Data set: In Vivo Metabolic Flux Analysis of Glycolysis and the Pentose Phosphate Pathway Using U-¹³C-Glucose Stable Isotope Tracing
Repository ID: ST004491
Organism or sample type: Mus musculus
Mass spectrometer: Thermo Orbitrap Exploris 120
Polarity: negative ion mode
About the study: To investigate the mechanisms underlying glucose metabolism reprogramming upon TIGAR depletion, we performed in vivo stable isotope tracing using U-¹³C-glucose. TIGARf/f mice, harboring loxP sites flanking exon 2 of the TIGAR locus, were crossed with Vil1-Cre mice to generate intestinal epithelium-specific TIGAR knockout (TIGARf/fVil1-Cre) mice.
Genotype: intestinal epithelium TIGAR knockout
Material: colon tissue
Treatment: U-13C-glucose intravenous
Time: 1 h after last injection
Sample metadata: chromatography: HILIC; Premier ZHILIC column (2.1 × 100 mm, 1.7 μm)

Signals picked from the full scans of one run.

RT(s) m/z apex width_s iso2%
236 76.256 3.9e5 2 -
236 444.985 3.8e5 6 -
236 658.000 2.4e5 2 -
236 1014.029 8.2e5 4 -
236 470.021 4.5e5 4 -
236 932.528 4.1e5 4 -
236 178.761 2.4e5 3 -
236 537.017 1.1e6 4 -
236 554.040 8.3e5 4 -
236 79.561 8.2e5 5 -
236 973.028 7.3e5 5 -
236 1043.552 7.0e5 3 -
236 822.006 4.8e5 7 -
237 373.010 9.8e5 5 -
237 1003.052 7.3e5 4 -
237 986.011 6.5e5 7 -
237 106.784 5.6e5 4 -
237 447.067 5.3e5 5 -
237 606.890 4.8e5 3 -
237 99.006 4.4e5 4 -
237 88.672 3.7e5 4 -
237 171.027 2.9e5 5 -
237 158.260 2.5e5 2 -
237 574.994 1.0e6 8 -
237 455.014 6.2e5 6 -
237 116.973 5.0e5 5 -
237 209.004 4.6e5 3 -
237 282.057 1.6e6 4 -
237 856.078 8.8e5 4 -
237 693.076 5.9e5 2 -
237 814.019 3.3e5 4 -
238 469.051 6.8e5 2 -
238 904.009 6.7e5 6 -
238 932.027 6.4e5 4 -
238 938.082 5.0e5 3 -
238 526.988 4.7e5 5 -
238 365.031 4.0e5 6 -
238 690.994 3.8e5 5 -
238 731.012 1.9e6 8 -
238 774.075 1.6e6 5 -
